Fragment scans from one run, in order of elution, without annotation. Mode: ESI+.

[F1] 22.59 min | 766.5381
LARGE: 465.394,467.409,493.425,495.440,577.519
MEDIUM: 521.456,549.487

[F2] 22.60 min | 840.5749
LARGE: 211.921,772.651
MEDIUM: 211.908,211.933,211.940,211.949,211.957,546.788
SMALL: 67.006,121.876,129.943,211.899,211.965,246.029,386.259,447.101,454.944,549.958,639.032,753.381

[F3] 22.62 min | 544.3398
LARGE: 211.916
MEDIUM: 211.929,211.937,211.946,211.954
SMALL: 114.837,182.956,211.962,211.971,247.212,319.112,335.200,344.366,509.444

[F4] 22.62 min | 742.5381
LARGE: 467.409,468.413,469.416,553.509
MEDIUM: 528.778,546.789,552.507
SMALL: 440.381,496.443,497.449,551.503,712.890

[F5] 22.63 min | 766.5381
LARGE: 465.394,467.409,493.425,495.440,577.519
MEDIUM: 549.487
SMALL: 521.456

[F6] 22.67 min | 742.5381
LARGE: 467.409,468.412,469.416,528.777,546.788,553.509
MEDIUM: 552.508
SMALL: 170.810,283.747,356.336,357.342,508.691,675.118,712.874,712.934

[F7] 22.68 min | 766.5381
LARGE: 465.394,467.409,493.425,495.440,577.519
MEDIUM: 549.487
SMALL: 521.456

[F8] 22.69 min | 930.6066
LARGE: 211.906,211.921,211.943,211.953,772.614,788.609,884.738
MEDIUM: 211.933,211.962,211.970,659.518,800.642
SMALL: 69.912,70.030,204.987,349.123,390.810,418.425,440.387,462.362,488.378,574.415,642.804,742.606,743.609,747.783,787.603,928.727

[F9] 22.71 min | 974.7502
LARGE: 211.907,211.922,211.955
SMALL: 106.042,110.085,135.126,211.985,478.114

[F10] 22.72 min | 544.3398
LARGE: 211.781
MEDIUM: 211.768
SMALL: 181.881,206.903

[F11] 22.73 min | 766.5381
LARGE: 467.409,493.425,495.440,549.488,577.519
MEDIUM: 211.922,465.394,521.456
SMALL: 211.906,211.934,211.946,211.955,211.964

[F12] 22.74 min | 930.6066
LARGE: 659.515,772.615,788.607,800.644,884.740
MEDIUM: 658.521,672.525,712.959,713.026,728.584,742.604,743.610,816.639
SMALL: 77.028,86.995,179.129,203.839,310.026,402.415,462.364,487.377,489.393,505.954,744.617,771.615

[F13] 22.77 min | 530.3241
LARGE: 211.922,211.947,211.957,359.206
MEDIUM: 211.906,211.936,211.966,291.231,485.347,495.440
SMALL: 51.025,55.960,73.029,89.060,133.086,211.976,257.211,380.753,483.307

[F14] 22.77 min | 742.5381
LARGE: 528.778,546.788
MEDIUM: 469.415
SMALL: 60.081,67.994,70.907,110.062,178.142,190.170,345.192,379.313,468.413,470.845,510.766,712.782

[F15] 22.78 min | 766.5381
LARGE: 467.409,493.425,495.440,549.488,577.519
MEDIUM: 465.394,521.456
SMALL: 494.429,712.953

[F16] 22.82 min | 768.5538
LARGE: 495.440
MEDIUM: 467.409,551.503
SMALL: 523.472,579.534

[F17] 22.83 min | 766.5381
LARGE: 467.410,493.425,495.441,549.486,577.519
MEDIUM: 465.394
SMALL: 339.290,521.455,712.717,731.686

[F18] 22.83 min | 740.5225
LARGE: 467.409,551.502
SMALL: 468.414,495.440,523.471,712.636

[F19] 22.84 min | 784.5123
LARGE: 211.913
MEDIUM: 211.926,211.934,211.942
SMALL: 77.892,211.951,211.959,211.967,284.166,398.376,437.721,533.947,672.889

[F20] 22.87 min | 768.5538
LARGE: 467.409,495.440
MEDIUM: 551.503,579.534
SMALL: 523.472

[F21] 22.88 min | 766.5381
LARGE: 467.409,493.425,495.440,549.487,577.518
MEDIUM: 465.393,467.446,521.456,731.692
SMALL: 65.026,339.290,509.148,713.006,713.067

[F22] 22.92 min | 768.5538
LARGE: 467.409,495.440
MEDIUM: 551.503,579.534
SMALL: 523.472

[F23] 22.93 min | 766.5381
LARGE: 467.410,493.424,495.440,549.487,577.519
MEDIUM: 465.392,521.456
SMALL: 467.444,712.843,731.695

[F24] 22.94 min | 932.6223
LARGE: 211.914
MEDIUM: 211.927,211.935,211.952
SMALL: 80.903,103.882,139.947,142.948,170.155,182.177,183.874,211.944,211.960,211.968,304.011,399.678,410.966

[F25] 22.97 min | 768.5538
LARGE: 467.409,495.440
MEDIUM: 551.503,579.534
SMALL: 523.472

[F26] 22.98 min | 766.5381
LARGE: 467.409,493.425,495.440,549.488,577.518
MEDIUM: 465.395,521.455
SMALL: 493.385,712.792,712.852

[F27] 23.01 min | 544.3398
LARGE: 211.916
MEDIUM: 211.905,211.930,211.940,211.949,211.958,211.967
SMALL: 51.942,55.890,56.956,125.843,211.976,277.078,388.424,405.446

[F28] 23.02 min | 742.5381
LARGE: 528.778,546.788
MEDIUM: 468.412,469.416
SMALL: 82.074,120.853,123.048,138.012,546.477,552.509,630.301,712.858,712.922

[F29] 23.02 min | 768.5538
LARGE: 467.409,495.440
MEDIUM: 551.503,579.534
SMALL: 523.471

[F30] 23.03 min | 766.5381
LARGE: 467.409,493.425,495.440,577.519
MEDIUM: 465.394,521.457,549.486
SMALL: 713.077

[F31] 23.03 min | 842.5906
LARGE: 211.912,211.927,211.947,211.956
MEDIUM: 211.937,211.965
SMALL: 62.991,77.997,211.974,261.220,529.567,571.473

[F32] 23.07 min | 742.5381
LARGE: 528.778,546.788
MEDIUM: 468.413,469.414,712.878
SMALL: 181.103,278.279,299.133,378.801,451.663,476.386,553.508,596.182

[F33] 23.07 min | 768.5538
LARGE: 467.409,495.440
MEDIUM: 551.503,579.534
SMALL: 211.910,211.928,211.942,211.953,211.962,523.471

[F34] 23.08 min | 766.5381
LARGE: 467.410,493.425,495.440,549.487,577.519
MEDIUM: 465.394,521.458
SMALL: 712.623

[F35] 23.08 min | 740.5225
LARGE: 467.409,551.502
MEDIUM: 495.439
SMALL: 439.378,712.559

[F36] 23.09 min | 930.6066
LARGE: 211.918,211.945,211.955,211.964
MEDIUM: 211.932,211.974
SMALL: 74.061,74.097,75.944,89.909,138.073,171.080,211.852,211.988,307.953,323.079,435.393,462.834,539.389,626.034,661.056

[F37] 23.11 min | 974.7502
LARGE: 142.948,854.728
MEDIUM: 211.916
SMALL: 211.938,211.947,211.956

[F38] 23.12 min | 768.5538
LARGE: 467.409,495.440
MEDIUM: 551.502,579.535
SMALL: 712.893

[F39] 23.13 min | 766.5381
LARGE: 211.925,467.410,493.425,495.441,549.487,577.519
MEDIUM: 211.911,465.394,521.456
SMALL: 211.935,211.942,211.951,211.959,211.967

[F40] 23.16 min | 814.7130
LARGE: 184.073
MEDIUM: 56.946,65.069,147.153,195.823,358.939,423.735,425.453,432.934,464.747,482.898,599.405,712.961

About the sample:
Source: Saccharomyces cerevisiae
Instrument: Q Exactive
Material: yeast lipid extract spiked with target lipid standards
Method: LC-MS PRM, Q Exactive HF, C18 reverse phase
Title: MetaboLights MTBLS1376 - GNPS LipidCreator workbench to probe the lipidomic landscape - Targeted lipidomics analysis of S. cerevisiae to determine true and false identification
